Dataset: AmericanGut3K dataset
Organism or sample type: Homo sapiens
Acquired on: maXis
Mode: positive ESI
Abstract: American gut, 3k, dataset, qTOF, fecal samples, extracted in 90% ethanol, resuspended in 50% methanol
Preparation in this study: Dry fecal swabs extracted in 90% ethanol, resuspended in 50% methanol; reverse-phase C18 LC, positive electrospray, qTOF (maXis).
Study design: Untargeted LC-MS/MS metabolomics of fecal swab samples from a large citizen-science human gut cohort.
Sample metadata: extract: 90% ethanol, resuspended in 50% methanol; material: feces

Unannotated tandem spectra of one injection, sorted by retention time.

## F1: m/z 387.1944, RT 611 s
++ (10-40%):
349.8913, 283.1742, 216.9224
+++ (40-100%):
385.2921, 385.2523

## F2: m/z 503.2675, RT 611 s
++ (10-40%):
501.4617, 501.3392, 464.2253, 443.3253, 443.2696, 437.2418, 399.2335, 327.1081, 320.8666, 183.0960, 149.0451, 146.9058
+++ (40-100%):
501.3820, 457.2617

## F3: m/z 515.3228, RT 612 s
++ (10-40%):
512.4615, 508.8877, 257.2633, 256.2614, 227.1993, 152.9675
+++ (40-100%):
513.3300, 512.5111, 489.3386, 283.2646, 282.7819, 201.0820, 123.1190, 90.0635

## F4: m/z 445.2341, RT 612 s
++ (10-40%):
443.3433, 442.4346, 429.3305, 429.2744, 399.2304, 375.9795, 329.1988, 237.1408, 117.0812
+++ (40-100%):
443.2929

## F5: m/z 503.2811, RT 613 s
+ (0-10%):
501.3719, 465.0244, 458.2928, 457.2653, 434.3573, 319.1491, 312.1326, 225.1044, 183.0614, 175.1273, 173.0824, 117.0929
++ (10-40%):
501.3365
+++ (40-100%):
503.2869

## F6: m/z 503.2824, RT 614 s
+ (0-10%):
501.4674, 501.3883, 501.3284, 434.8492, 415.2352, 411.2802, 399.2247, 380.1602, 359.2055, 267.1975
++ (10-40%):
458.2967, 458.2708, 457.2743
+++ (40-100%):
503.2846

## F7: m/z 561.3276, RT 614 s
+ (0-10%):
559.3321, 559.1855, 558.5511, 516.3214, 397.8768, 371.2236, 313.2086, 171.1398, 121.1017
++ (10-40%):
559.5153, 282.2798, 124.0856
+++ (40-100%):
561.3246, 559.3827

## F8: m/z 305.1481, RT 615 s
+++ (40-100%):
303.3124, 303.1532, 303.1118, 197.0167, 180.0787, 109.0998

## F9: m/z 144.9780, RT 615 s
+ (0-10%):
80.9388
++ (10-40%):
144.9809, 131.9639
+++ (40-100%):
121.9649

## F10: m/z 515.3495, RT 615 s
+++ (40-100%):
513.3510, 512.5242, 512.4758, 503.3005, 484.4123, 469.2885, 411.2791, 381.7959, 337.9263, 287.1785, 283.2571, 215.0945, 214.9890, 132.9783

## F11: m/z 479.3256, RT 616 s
+ (0-10%):
476.2945, 476.2468, 460.2679, 450.4940, 436.3428, 329.1460, 311.2959, 227.1946, 142.9462, 142.1024
++ (10-40%):
311.1367, 267.1705, 98.9813
+++ (40-100%):
479.3231

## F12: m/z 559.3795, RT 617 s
+ (0-10%):
557.1736, 556.3792, 515.3321, 503.4402, 503.2929, 300.2844, 263.2354, 179.1797, 163.1496, 137.0968, 135.1115, 124.0820, 124.0399
+++ (40-100%):
559.3802

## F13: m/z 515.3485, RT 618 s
+ (0-10%):
513.2585, 512.5241, 512.4872, 483.7914, 470.3248, 470.2292, 412.2579, 409.3789, 284.1672, 283.2627, 235.0483, 171.1428, 149.1260
+++ (40-100%):
515.3530

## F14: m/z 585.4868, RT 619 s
+ (0-10%):
583.8781, 583.3234, 582.8541, 582.3647, 480.2332, 337.0850, 311.2841, 281.3028, 227.1982, 147.0628
++ (10-40%):
582.4541, 527.4017, 283.2672
+++ (40-100%):
585.4912

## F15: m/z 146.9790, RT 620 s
+ (0-10%):
131.9623
++ (10-40%):
133.9582
+++ (40-100%):
146.9795, 123.9635

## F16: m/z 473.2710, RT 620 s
+ (0-10%):
470.9674, 469.1989, 430.6983, 427.2676, 425.3212, 403.2832, 290.2360, 98.9855
++ (10-40%):
307.0041
+++ (40-100%):
471.3260

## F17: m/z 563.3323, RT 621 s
+ (0-10%):
515.3220, 428.8596, 265.2534, 221.2371, 175.1481
++ (10-40%):
563.3335, 561.2606, 310.3095, 282.2769, 263.2354, 211.1691, 135.1157
+++ (40-100%):
561.3286, 560.3790

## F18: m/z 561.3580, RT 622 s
+ (0-10%):
559.1868, 536.8856, 497.2295, 381.0477, 309.2635, 245.2236, 183.0624, 181.1543, 151.1470, 95.0899, 93.0072
++ (10-40%):
559.5171, 515.3181
+++ (40-100%):
559.3806

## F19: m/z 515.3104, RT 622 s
+++ (40-100%):
513.5155, 513.4489, 512.4778, 489.8046, 470.3166, 469.3405, 378.9951, 283.2611, 256.2595

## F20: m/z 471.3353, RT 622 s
+ (0-10%):
469.4420, 468.5406, 346.1452, 282.0852, 263.1472, 144.0641
++ (10-40%):
469.2897, 124.0845
+++ (40-100%):
471.3296

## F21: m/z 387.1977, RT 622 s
+ (0-10%):
385.2963, 384.3169, 343.2744, 299.1595, 284.1539, 283.1530, 216.1104, 181.0764, 115.9636
++ (10-40%):
385.2520, 341.1970
+++ (40-100%):
387.1970

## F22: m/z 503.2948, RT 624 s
++ (10-40%):
447.3458, 436.2841, 282.2745
+++ (40-100%):
501.3351, 501.2970, 500.3550, 457.2501, 437.1853, 418.0456, 411.2975, 401.2313, 242.1076, 241.1089, 236.9972

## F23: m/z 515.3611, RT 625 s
+ (0-10%):
513.3775, 512.5067, 476.9994, 450.3557, 403.8217, 333.2391, 155.1093
+++ (40-100%):
515.3588

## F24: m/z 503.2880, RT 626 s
+ (0-10%):
501.3854, 437.1870, 399.2366, 368.9888, 364.1560, 324.1952, 154.9394, 120.0881
++ (10-40%):
501.3391, 457.2826, 357.1837, 343.1775, 117.0889
+++ (40-100%):
503.2843

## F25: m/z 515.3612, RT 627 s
+ (0-10%):
513.5071, 513.4355, 513.3411, 511.8813, 327.1993, 302.9692, 284.1727, 256.2588, 229.2103, 215.0861, 209.1163, 207.1859, 133.9724
+++ (40-100%):
515.3593

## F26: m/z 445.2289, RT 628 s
++ (10-40%):
443.2421, 427.2522, 399.2296, 399.1917, 397.3135, 389.2376, 375.2061, 315.9943, 295.1904, 189.0791, 172.9771, 164.1076
+++ (40-100%):
443.3227, 443.3000

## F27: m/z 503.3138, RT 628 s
++ (10-40%):
501.3610, 500.2434, 487.4718, 458.2674, 400.2331, 386.2128, 385.2586, 354.2228, 168.0780
+++ (40-100%):
457.2816, 399.2413, 193.0588

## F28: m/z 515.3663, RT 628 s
+++ (40-100%):
513.5026, 513.3204, 512.3281, 454.9732, 445.8047, 445.2276, 444.2227, 427.2577, 368.9373, 284.2765, 283.2617, 233.0618

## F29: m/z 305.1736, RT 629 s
+++ (40-100%):
303.3116, 303.1802, 303.1182, 239.0923, 162.9957

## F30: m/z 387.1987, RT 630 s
+ (0-10%):
385.3480, 371.2244, 359.2072, 344.9985, 342.2016, 341.2671, 341.2032, 329.1499, 195.1001, 172.1136, 109.0652, 80.9459
++ (10-40%):
385.2520
+++ (40-100%):
387.1986

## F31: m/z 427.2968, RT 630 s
+++ (40-100%):
425.3123, 425.1985, 425.1680, 425.1191, 423.2437, 356.1298, 320.3309, 207.0285, 166.0918, 147.0056, 90.9771, 85.0994

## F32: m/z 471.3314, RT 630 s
+ (0-10%):
427.2627, 412.9124, 411.1745, 336.9960, 273.2405, 233.0038, 176.1518, 171.0166, 166.0891, 142.0605, 89.0611, 80.9452
++ (10-40%):
469.3128
+++ (40-100%):
471.3264

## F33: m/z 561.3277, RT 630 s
++ (10-40%):
561.3242, 559.3837
+++ (40-100%):
559.5161
